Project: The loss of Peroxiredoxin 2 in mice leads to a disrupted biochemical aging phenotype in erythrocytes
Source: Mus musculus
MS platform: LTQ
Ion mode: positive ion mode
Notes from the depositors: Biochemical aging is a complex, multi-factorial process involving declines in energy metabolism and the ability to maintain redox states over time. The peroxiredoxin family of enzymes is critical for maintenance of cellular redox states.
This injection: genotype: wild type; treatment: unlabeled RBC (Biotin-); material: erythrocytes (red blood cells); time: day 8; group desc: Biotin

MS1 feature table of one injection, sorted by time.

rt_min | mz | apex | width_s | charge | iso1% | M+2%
1.34 | 419.2 | 2.0e4 | 2 | - | - | -
1.34 | 610.7 | 1.7e4 | 3 | - | - | -
1.34 | 319.1 | 1.4e4 | 2 | - | - | -
1.34 | 360.2 | 1.2e4 | 4 | - | - | -
1.35 | 579.8 | 6.1e4 | 1 | 1 | 32 | -
1.35 | 355.2 | 4.0e4 | 1 | 1 | 26 | 25
1.35 | 704.1 | 3.5e4 | 4 | - | - | -
1.35 | 365.9 | 3.2e4 | 2 | - | - | -
1.35 | 240.2 | 3.1e4 | 2 | - | - | -
1.35 | 390.8 | 2.5e4 | 2 | 1 | 28 | -
1.35 | 610.1 | 2.1e4 | 3 | - | - | -
1.35 | 246.1 | 2.1e4 | 3 | - | - | -
1.35 | 367.1 | 1.8e4 | 1 | - | - | -
1.35 | 335.2 | 1.7e4 | 2 | - | - | -
1.35 | 632.3 | 1.6e4 | 3 | - | - | -
1.35 | 347.1 | 1.3e4 | 3 | - | - | -
1.35 | 340.2 | 1.3e4 | 3 | - | - | -
1.35 | 311.0 | 1.2e4 | 4 | - | - | -
1.35 | 503.8 | 6.0e4 | 2 | - | - | -
1.35 | 333.6 | 5.5e4 | 2 | 1 | 21 | -
1.35 | 706.2 | 5.5e4 | 1 | 1 | 16 | -
1.35 | 639.7 | 4.7e4 | 2 | 1 | 52 | -
1.35 | 336.7 | 3.2e4 | 3 | - | - | -
1.35 | 403.0 | 1.9e4 | 2 | - | - | -
1.35 | 370.3 | 1.8e4 | 3 | - | - | -
1.35 | 354.2 | 1.8e4 | 1 | - | - | -
1.35 | 702.9 | 1.5e4 | 2 | - | - | -
1.35 | 337.4 | 1.4e4 | 1 | - | - | -
1.35 | 339.1 | 1.2e4 | 2 | - | - | -
1.35 | 373.9 | 1.2e4 | 2 | - | - | -
1.35 | 293.0 | 1.2e4 | 2 | - | - | -
1.36 | 245.1 | 3.9e4 | 2 | - | - | -
1.36 | 400.2 | 3.6e4 | 2 | - | - | -
1.36 | 320.1 | 3.5e4 | 2 | - | - | -
1.36 | 666.1 | 1.4e4 | 3 | 1 | 38 | 24
1.36 | 314.2 | 4.1e4 | 2 | - | - | -
1.37 | 288.1 | 2.3e4 | 2 | - | - | -
1.37 | 428.0 | 1.1e4 | 7 | - | - | -
1.38 | 247.1 | 2.4e4 | 2 | - | - | -
1.38 | 329.6 | 1.5e4 | 5 | - | - | -
1.39 | 605.8 | 7.1e4 | 8 | - | - | -
1.39 | 223.9 | 2.1e4 | 8 | - | - | -
1.39 | 544.2 | 1.9e4 | 3 | - | - | -
1.39 | 242.2 | 1.8e4 | 12 | - | - | -
1.39 | 208.0 | 1.4e4 | 19 | - | - | -
1.39 | 256.2 | 1.1e4 | 3 | - | - | -
1.39 | 388.3 | 4.7e4 | 2 | 1 | 22 | -
1.39 | 262.1 | 4.7e4 | 2 | 1 | 23 | 13
1.40 | 238.1 | 7.9e4 | 1 | 1 | 26 | -
1.40 | 394.4 | 5.8e4 | 7 | - | - | -
1.40 | 164.0 | 5.3e4 | 3 | - | - | -
1.40 | 141.1 | 1.5e4 | 10 | - | - | -
1.40 | 328.1 | 1.2e4 | 3 | - | - | -
1.41 | 119.1 | 3.6e4 | 5 | - | - | -
1.41 | 205.1 | 3.5e4 | 9 | - | - | -
1.41 | 226.2 | 1.8e4 | 3 | - | - | -
1.41 | 232.1 | 1.3e4 | 6 | - | - | -
1.41 | 122.2 | 1.2e4 | 8 | - | - | -
1.42 | 172.1 | 2.1e4 | 15 | - | - | -
1.43 | 366.1 | 2.7e4 | 2 | - | - | -
1.44 | 279.1 | 2.3e4 | 10 | - | - | -
1.44 | 411.7 | 2.0e4 | 6 | - | - | -
1.44 | 201.0 | 1.8e4 | 8 | - | - | -
1.45 | 268.1 | 3.4e4 | 2 | 1 | 26 | -
1.46 | 526.0 | 1.3e4 | 3 | - | - | -
1.46 | 410.2 | 1.3e4 | 3 | - | - | -
1.46 | 409.1 | 1.1e4 | 4 | - | - | -
1.46 | 192.0 | 1.6e4 | 8 | - | - | -
1.47 | 329.4 | 1.2e4 | 2 | - | - | -
1.48 | 177.1 | 9.4e4 | 2 | - | - | -
1.48 | 168.1 | 6.2e4 | 9 | - | - | -
1.48 | 178.1 | 2.6e4 | 9 | - | - | -
1.48 | 365.2 | 1.7e4 | 3 | - | - | -
1.48 | 191.1 | 1.5e4 | 8 | - | - | -
1.48 | 278.3 | 1.4e4 | 4 | - | - | -
1.48 | 216.2 | 1.1e4 | 6 | - | - | -
1.49 | 391.1 | 1.2e4 | 9 | - | - | -
1.49 | 366.1 | 1.1e4 | 4 | - | - | -
1.50 | 739.7 | 2.3e4 | 2 | - | - | -
1.50 | 261.2 | 1.5e4 | 2 | - | - | -
1.51 | 528.2 | 6.0e4 | 2 | - | - | -
1.51 | 157.1 | 4.5e4 | 3 | - | - | -
1.51 | 265.2 | 2.5e4 | 2 | - | - | -
1.51 | 286.0 | 2.3e4 | 2 | - | - | -
1.51 | 303.0 | 2.3e4 | 2 | - | - | -
1.51 | 283.0 | 2.0e4 | 2 | - | - | -
1.51 | 326.6 | 2.0e4 | 2 | - | - | -
1.51 | 736.5 | 1.9e4 | 3 | - | - | -
1.51 | 739.1 | 1.8e4 | 2 | - | - | -
1.51 | 464.2 | 1.3e4 | 2 | - | - | -
1.51 | 272.0 | 1.2e4 | 2 | - | - | -
1.51 | 530.6 | 1.1e4 | 2 | - | - | -
1.51 | 267.1 | 3.7e4 | 2 | - | - | -
1.51 | 589.9 | 2.2e4 | 2 | 1 | 33 | -
1.51 | 412.0 | 2.0e4 | 4 | - | - | -
1.51 | 248.1 | 1.6e4 | 2 | - | - | -
1.51 | 471.4 | 1.5e4 | 3 | - | - | -
1.51 | 403.2 | 1.4e4 | 2 | - | - | -
1.51 | 285.1 | 1.4e4 | 3 | - | - | -
1.51 | 445.0 | 1.2e4 | 2 | - | - | -
1.52 | 402.6 | 3.8e4 | 2 | - | - | -
1.52 | 280.1 | 1.8e4 | 2 | - | - | -
1.52 | 412.9 | 1.4e4 | 4 | - | - | -
1.53 | 278.4 | 1.8e4 | 3 | - | - | -
1.54 | 375.3 | 1.3e4 | 3 | - | - | -
1.54 | 329.3 | 1.2e4 | 3 | - | - | -
1.55 | 411.1 | 2.2e4 | 14 | - | - | -
1.56 | 235.1 | 1.8e4 | 41 | - | - | -
1.56 | 259.9 | 1.4e4 | 5 | - | - | -
1.57 | 410.3 | 1.3e4 | 10 | - | - | -
1.58 | 189.1 | 2.7e4 | 4 | - | - | -
1.58 | 354.1 | 1.8e4 | 3 | 1 | 22 | -
1.58 | 466.1 | 1.3e4 | 3 | - | - | -
1.59 | 329.9 | 2.1e4 | 19 | - | - | -
1.60 | 204.1 | 2.9e4 | 19 | - | - | -
1.60 | 411.7 | 2.6e4 | 17 | - | - | -
1.60 | 290.2 | 1.4e4 | 2 | - | - | -
1.61 | 226.1 | 1.6e4 | 3 | - | - | -
1.63 | 221.1 | 1.3e4 | 6 | - | - | -
1.64 | 323.2 | 8.7e4 | 2 | - | - | -
1.64 | 645.2 | 2.8e4 | 2 | - | - | -
1.65 | 336.9 | 6.7e4 | 2 | 1 | 12 | 8
1.65 | 187.1 | 5.5e4 | 3 | - | - | -
1.65 | 302.2 | 1.3e4 | 2 | - | - | -
1.66 | 223.0 | 2.8e4 | 20 | - | - | -
1.66 | 352.1 | 2.5e4 | 2 | 1 | 20 | -
1.68 | 100.2 | 9.0e4 | 3 | - | - | -
1.68 | 205.1 | 3.2e4 | 19 | - | - | -
1.68 | 422.1 | 1.5e4 | 3 | - | - | -
1.68 | 181.1 | 8.4e4 | 99 | - | - | -
1.68 | 279.1 | 2.5e4 | 36 | - | - | -
1.68 | 144.1 | 1.4e4 | 20 | - | - | -
1.68 | 540.1 | 1.3e4 | 2 | 1 | 26 | 18
1.68 | 120.2 | 1.1e4 | 19 | - | - | -
1.69 | 351.1 | 1.3e4 | 6 | - | - | -
1.70 | 134.2 | 3.8e4 | 16 | - | - | -
1.70 | 117.1 | 3.1e4 | 5 | - | - | -
1.71 | 243.2 | 1.8e4 | 3 | - | - | -
1.71 | 461.1 | 1.4e4 | 1 | - | - | -
1.72 | 121.1 | 6.2e4 | 19 | - | - | -
1.72 | 224.0 | 2.0e4 | 20 | - | - | -
1.72 | 216.2 | 1.5e4 | 18 | - | - | -
1.73 | 240.1 | 2.9e4 | 2 | - | - | -
1.73 | 290.1 | 1.4e4 | 2 | - | - | -
1.75 | 267.1 | 1.9e4 | 2 | - | - | -
1.76 | 394.5 | 5.3e4 | 3 | - | - | -
1.76 | 411.3 | 3.0e4 | 14 | - | - | -
1.76 | 228.1 | 1.5e4 | 29 | - | - | -
1.77 | 410.9 | 2.3e4 | 15 | - | - | -
1.78 | 225.1 | 1.8e4 | 6 | - | - | -
1.79 | 232.1 | 7.0e4 | 2 | - | - | -
1.80 | 201.0 | 2.4e4 | 19 | - | - | -
1.80 | 375.6 | 1.8e4 | 3 | - | - | -
1.81 | 119.1 | 2.4e4 | 20 | - | - | -
1.81 | 122.2 | 2.1e4 | 4 | - | - | -
1.81 | 410.3 | 1.4e4 | 7 | - | - | -
1.83 | 208.1 | 1.7e4 | 20 | - | - | -
1.83 | 295.1 | 1.2e4 | 2 | - | - | -
1.84 | 303.3 | 1.6e4 | 5 | - | - | -
1.84 | 410.1 | 1.5e4 | 7 | - | - | -
1.85 | 302.2 | 4.3e4 | 2 | - | - | -
1.85 | 318.1 | 1.4e4 | 3 | - | - | -
1.86 | 568.0 | 7.9e4 | 2 | 1 | 59 | -
1.86 | 308.0 | 5.3e4 | 2 | - | - | -
1.86 | 244.0 | 1.9e4 | 4 | - | - | -
1.86 | 380.2 | 1.2e4 | 2 | 1 | 32 | -
1.86 | 509.1 | 1.1e4 | 4 | - | - | -
1.86 | 243.1 | 3.3e4 | 2 | - | - | -
1.86 | 286.9 | 2.2e4 | 2 | - | - | -
1.86 | 280.0 | 1.9e4 | 2 | - | - | -
1.86 | 273.1 | 1.8e4 | 3 | - | - | -
1.86 | 345.2 | 1.7e4 | 2 | - | - | -
1.86 | 368.3 | 1.4e4 | 1 | - | - | -
1.86 | 305.0 | 1.4e4 | 2 | - | - | -
1.86 | 341.7 | 1.2e4 | 3 | - | - | -
1.86 | 376.3 | 1.1e4 | 4 | - | - | -
1.86 | 327.9 | 1.1e4 | 1 | - | - | -
1.87 | 367.2 | 1.4e4 | 2 | - | - | -
1.87 | 247.1 | 7.0e4 | 2 | - | - | -
1.88 | 132.1 | 3.1e4 | 21 | - | - | -
1.89 | 225.1 | 2.2e4 | 3 | - | - | -
1.90 | 419.1 | 3.6e4 | 2 | 1 | 30 | 12
1.90 | 101.2 | 2.4e4 | 22 | - | - | -
1.91 | 121.1 | 6.3e4 | 21 | - | - | -
1.91 | 411.2 | 3.4e4 | 4 | - | - | -
1.91 | 469.1 | 2.1e4 | 2 | 1 | 26 | 8
1.92 | 211.3 | 4.3e4 | 9 | - | - | -
1.95 | 410.5 | 2.2e4 | 4 | - | - | -
1.95 | 329.3 | 1.3e4 | 11 | - | - | -
1.97 | 134.2 | 2.5e4 | 17 | - | - | -
1.97 | 162.1 | 2.4e4 | 21 | - | - | -
1.97 | 245.1 | 2.2e4 | 3 | - | - | -
1.97 | 240.1 | 2.1e4 | 2 | - | - | -
1.97 | 140.2 | 1.9e4 | 2 | - | - | -
1.97 | 408.8 | 1.2e4 | 7 | - | - | -
1.97 | 259.2 | 1.2e4 | 9 | - | - | -
1.98 | 217.1 | 5.6e4 | 10 | - | - | -
1.98 | 209.1 | 3.0e4 | 3 | - | - | -
1.99 | 231.1 | 7.6e4 | 2 | - | - | -
2.00 | 184.1 | 2.7e4 | 21 | - | - | -
2.02 | 276.2 | 4.0e4 | 2 | 1 | 22 | -
2.02 | 316.2 | 3.1e4 | 2 | - | - | -
2.02 | 115.2 | 2.7e4 | 7 | - | - | -
2.03 | 256.1 | 4.5e4 | 2 | - | - | -
2.03 | 189.1 | 1.8e4 | 20 | - | - | -
2.04 | 409.1 | 2.7e4 | 2 | - | - | -
2.04 | 354.2 | 1.4e4 | 3 | 1 | 29 | 17
2.04 | 527.1 | 1.1e4 | 3 | 1 | 47 | -
2.04 | 394.4 | 5.9e4 | 14 | - | - | -
2.04 | 242.1 | 4.9e4 | 2 | - | - | -
2.04 | 460.9 | 1.5e4 | 2 | 1 | 38 | -
2.05 | 193.1 | 1.6e4 | 13 | - | - | -
2.06 | 445.1 | 3.1e4 | 2 | 1 | 24 | 11
2.07 | 208.0 | 1.6e4 | 21 | - | - | -
2.07 | 384.1 | 1.2e4 | 3 | - | - | -
2.07 | 293.2 | 1.5e4 | 2 | - | - | -
2.08 | 225.1 | 4.1e4 | 2 | - | - | -
2.10 | 255.1 | 2.1e4 | 2 | - | - | -
2.11 | 229.0 | 5.0e4 | 2 | - | - | -
2.11 | 411.7 | 3.7e4 | 6 | - | - | -
2.11 | 230.0 | 2.2e4 | 2 | - | - | -
2.12 | 392.1 | 1.6e4 | 2 | - | - | -
2.13 | 409.3 | 1.1e4 | 6 | - | - | -
2.14 | 410.0 | 1.6e4 | 3 | - | - | -
2.15 | 284.1 | 1.1e4 | 2 | - | - | -
2.15 | 339.2 | 1.6e4 | 3 | 1 | 31 | -
2.16 | 411.0 | 3.1e4 | 13 | - | - | -
2.16 | 259.9 | 1.2e4 | 14 | - | - | -
2.17 | 146.1 | 5.5e4 | 2 | - | - | -
2.18 | 129.1 | 8.4e4 | 4 | - | - | -
2.19 | 251.0 | 1.7e4 | 51 | - | - | -
2.20 | 300.2 | 6.5e4 | 2 | - | - | -
2.20 | 411.3 | 3.1e4 | 3 | - | - | -
2.21 | 278.3 | 1.3e4 | 20 | - | - | -
2.21 | 113.2 | 1.2e4 | 44 | - | - | -
2.22 | 603.8 | 5.1e4 | 3 | 1 | 42 | -
2.22 | 340.2 | 3.1e4 | 2 | - | - | -
2.22 | 269.2 | 2.5e4 | 3 | - | - | -
2.22 | 312.1 | 1.8e4 | 2 | - | - | -
2.22 | 294.1 | 1.5e4 | 2 | - | - | -
2.22 | 342.1 | 1.3e4 | 2 | - | - | -
2.22 | 604.0 | 3.9e4 | 3 | 1 | 55 | -
2.22 | 343.9 | 2.8e4 | 2 | 1 | 20 | 24
2.22 | 340.7 | 2.2e4 | 2 | - | - | -
2.22 | 307.7 | 1.4e4 | 2 | - | - | -
2.22 | 322.2 | 1.3e4 | 2 | - | - | -
2.22 | 309.1 | 1.1e4 | 4 | - | - | -
2.23 | 232.1 | 2.2e4 | 4 | - | - | -
2.23 | 380.0 | 1.2e4 | 3 | - | - | -
2.24 | 117.1 | 2.5e4 | 3 | - | - | -
2.24 | 304.1 | 1.7e4 | 3 | - | - | -
2.26 | 329.5 | 1.6e4 | 2 | - | - | -
2.26 | 261.2 | 1.4e4 | 6 | - | - | -
2.26 | 256.1 | 7.8e4 | 4 | 1 | 18 | -
2.27 | 316.2 | 8.2e4 | 2 | 1 | 23 | -
2.27 | 275.1 | 5.3e4 | 2 | 1 | 16 | -
2.27 | 239.2 | 1.8e4 | 5 | - | - | -
2.27 | 253.1 | 1.7e4 | 2 | - | - | -
2.28 | 164.0 | 5.3e4 | 22 | - | - | -
2.28 | 284.1 | 3.2e4 | 2 | - | - | -
2.28 | 410.8 | 2.6e4 | 6 | - | - | -
2.28 | 445.1 | 2.1e4 | 3 | - | - | -
2.28 | 289.2 | 1.1e4 | 4 | - | - | -
2.29 | 159.1 | 2.6e4 | 45 | - | - | -
2.29 | 246.1 | 3.0e4 | 3 | - | - | -
2.29 | 259.9 | 1.6e4 | 8 | - | - | -
2.29 | 409.9 | 1.3e4 | 3 | - | - | -
2.30 | 148.2 | 3.3e4 | 23 | - | - | -
2.30 | 245.1 | 3.1e4 | 5 | - | - | -
2.30 | 244.1 | 2.9e4 | 2 | - | - | -
2.30 | 241.1 | 1.8e4 | 6 | - | - | -
2.30 | 403.6 | 1.2e4 | 4 | - | - | -
2.31 | 328.2 | 1.6e4 | 2 | - | - | -
2.31 | 329.2 | 1.5e4 | 3 | - | - | -
2.33 | 247.1 | 1.3e4 | 8 | - | - | -
2.33 | 300.3 | 7.2e4 | 2 | - | - | -
2.33 | 445.1 | 5.1e4 | 2 | - | - | -
2.36 | 144.1 | 1.5e4 | 24 | - | - | -
2.37 | 411.2 | 3.9e4 | 9 | - | - | -
2.37 | 235.1 | 1.5e4 | 22 | - | - | -
2.38 | 157.1 | 2.7e4 | 24 | - | - | -
2.39 | 224.0 | 3.0e4 | 14 | - | - | -
2.40 | 121.1 | 6.5e4 | 15 | - | - | -
2.40 | 445.1 | 5.6e4 | 3 | 1 | 21 | -
2.41 | 533.1 | 1.3e4 | 2 | 1 | 24 | -
2.42 | 137.2 | 1.9e4 | 21 | - | - | -
2.42 | 383.2 | 1.1e4 | 3 | - | - | -
2.43 | 385.7 | 2.3e4 | 3 | - | - | -
2.44 | 410.3 | 2.1e4 | 15 | - | - | -
2.45 | 445.1 | 4.8e4 | 2 | 1 | 26 | 20
2.45 | 386.3 | 1.8e4 | 5 | - | - | -
2.46 | 468.1 | 8.1e4 | 3 | 1 | 22 | 14
2.46 | 394.4 | 7.2e4 | 5 | - | - | -
2.46 | 278.3 | 1.4e4 | 12 | - | - | -
2.46 | 194.1 | 2.7e4 | 22 | - | - | -
2.46 | 411.9 | 2.6e4 | 9 | - | - | -
2.47 | 329.1 | 1.4e4 | 10 | - | - | -
2.47 | 416.3 | 1.1e4 | 3 | - | - | -
2.49 | 300.1 | 5.1e4 | 2 | - | - | -
2.49 | 261.1 | 2.2e4 | 2 | - | - | -
2.49 | 226.2 | 1.2e4 | 13 | - | - | -
2.49 | 259.1 | 1.1e4 | 9 | - | - | -
2.49 | 417.3 | 3.1e4 | 17 | - | - | -
2.49 | 301.1 | 2.0e4 | 3 | - | - | -
2.49 | 507.7 | 1.4e4 | 2 | - | - | -
2.49 | 805.2 | 1.3e4 | 4 | - | - | -
2.49 | 283.1 | 1.1e4 | 4 | - | - | -
2.49 | 305.1 | 1.1e4 | 3 | - | - | -
2.50 | 206.0 | 4.9e4 | 2 | - | - | -
2.50 | 319.2 | 3.0e4 | 2 | 1 | 27 | -
2.50 | 297.1 | 1.6e4 | 2 | - | - | -
2.51 | 412.9 | 1.8e4 | 4 | - | - | -
2.51 | 328.1 | 3.2e4 | 2 | - | - | -
2.52 | 411.5 | 3.7e4 | 5 | 1 | 42 | -
2.53 | 230.0 | 2.2e4 | 5 | - | - | -
2.53 | 805.7 | 1.4e4 | 6 | - | - | -
2.54 | 474.1 | 1.4e4 | 2 | 1 | 30 | -
2.54 | 441.8 | 1.3e4 | 4 | - | - | -
2.55 | 134.2 | 1.9e4 | 12 | - | - | -
2.56 | 128.2 | 1.3e4 | 25 | - | - | -
2.56 | 122.2 | 1.1e4 | 29 | - | - | -
2.57 | 354.2 | 1.8e4 | 5 | 1 | 34 | -
2.57 | 323.4 | 1.3e4 | 9 | - | - | -
2.57 | 227.2 | 4.1e4 | 2 | - | - | -
2.57 | 228.1 | 3.4e4 | 2 | - | - | -
2.57 | 179.1 | 3.3e4 | 3 | - | - | -
2.57 | 284.1 | 3.1e4 | 2 | - | - | -
2.57 | 219.1 | 2.9e4 | 2 | - | - | -
2.57 | 160.1 | 2.1e4 | 22 | - | - | -
2.57 | 258.0 | 1.5e4 | 3 | - | - | -
2.57 | 257.0 | 1.2e4 | 3 | - | - | -
2.57 | 250.1 | 1.1e4 | 4 | - | - | -
2.58 | 214.0 | 3.1e4 | 2 | - | - | -
2.58 | 178.1 | 2.7e4 | 23 | - | - | -
2.58 | 233.2 | 2.1e4 | 30 | - | - | -
2.58 | 215.0 | 2.0e4 | 6 | - | - | -
2.58 | 409.5 | 1.5e4 | 6 | - | - | -
2.58 | 238.1 | 1.2e4 | 3 | - | - | -
2.59 | 229.0 | 2.2e4 | 4 | - | - | -
2.59 | 304.0 | 1.9e4 | 3 | - | - | -
2.59 | 302.9 | 2.1e4 | 2 | - | - | -
2.59 | 585.2 | 1.5e4 | 5 | - | - | -
2.59 | 221.1 | 1.5e4 | 3 | - | - | -
2.59 | 277.0 | 1.4e4 | 2 | - | - | -
2.60 | 584.7 | 6.0e4 | 3 | 1 | 37 | -
2.60 | 337.8 | 5.5e4 | 2 | 1 | 26 | 11
2.60 | 299.9 | 5.0e4 | 3 | - | - | -
2.60 | 336.1 | 4.3e4 | 3 | - | - | -
2.60 | 435.3 | 3.4e4 | 2 | - | - | -
2.60 | 410.9 | 2.7e4 | 8 | - | - | -
2.60 | 356.0 | 2.5e4 | 2 | - | - | -
2.60 | 411.9 | 2.5e4 | 5 | - | - | -
2.60 | 421.0 | 2.3e4 | 2 | - | - | -
2.60 | 335.3 | 2.3e4 | 2 | - | - | -
2.60 | 299.0 | 2.2e4 | 3 | - | - | -
2.60 | 439.0 | 2.0e4 | 3 | - | - | -
2.60 | 285.1 | 2.0e4 | 5 | - | - | -
2.60 | 364.2 | 1.9e4 | 3 | 1 | 35 | -
2.60 | 440.0 | 1.9e4 | 2 | 1 | 17 | -
2.60 | 446.9 | 1.8e4 | 1 | - | - | -
2.60 | 272.1 | 1.8e4 | 3 | - | - | -
2.60 | 357.1 | 1.8e4 | 2 | - | - | -
2.60 | 445.0 | 1.5e4 | 2 | - | - | -
2.60 | 308.2 | 1.4e4 | 2 | - | - | -
2.60 | 265.1 | 1.4e4 | 2 | - | - | -
2.60 | 281.1 | 1.3e4 | 2 | - | - | -
2.60 | 446.0 | 1.3e4 | 2 | - | - | -
2.60 | 428.1 | 1.2e4 | 2 | - | - | -
2.61 | 374.9 | 8.0e4 | 2 | - | - | -
2.61 | 190.1 | 6.7e4 | 2 | - | - | -
2.61 | 411.4 | 5.2e4 | 10 | - | - | -
2.61 | 436.7 | 2.4e4 | 3 | - | - | -
2.61 | 313.0 | 1.8e4 | 4 | - | - | -
2.61 | 438.0 | 1.2e4 | 4 | - | - | -
2.61 | 351.6 | 6.9e4 | 2 | - | - | -
2.61 | 589.2 | 1.5e4 | 3 | - | - | -
2.61 | 310.1 | 1.2e4 | 3 | - | - | -
2.62 | 574.9 | 5.4e4 | 2 | 1 | 45 | 25
2.62 | 223.1 | 4.5e4 | 8 | - | - | -
2.62 | 591.0 | 4.3e4 | 2 | - | - | -
2.62 | 774.6 | 4.1e4 | 1 | - | - | -
2.62 | 383.8 | 3.7e4 | 2 | - | - | -
2.62 | 622.9 | 3.2e4 | 3 | - | - | -
2.62 | 216.1 | 2.8e4 | 6 | - | - | -
2.62 | 590.0 | 2.3e4 | 2 | - | - | -
2.62 | 758.9 | 1.4e4 | 2 | - | - | -
2.62 | 363.2 | 1.4e4 | 3 | - | - | -
2.62 | 451.2 | 1.4e4 | 3 | - | - | -
2.63 | 574.2 | 7.4e4 | 1 | - | - | -
2.63 | 245.0 | 6.0e4 | 3 | - | - | -
2.63 | 366.9 | 5.7e4 | 2 | - | - | -
2.63 | 316.0 | 4.8e4 | 3 | 1 | 25 | -
2.63 | 318.9 | 4.5e4 | 2 | 1 | 24 | 19
2.63 | 605.3 | 3.6e4 | 2 | - | - | -
2.63 | 422.1 | 3.6e4 | 2 | - | - | -
2.63 | 568.2 | 3.2e4 | 2 | 1 | 30 | -
2.63 | 431.2 | 3.0e4 | 2 | 1 | 47 | -
2.63 | 614.7 | 3.0e4 | 2 | - | - | -
2.63 | 638.7 | 2.8e4 | 3 | - | - | -
2.63 | 383.1 | 2.8e4 | 2 | - | - | -
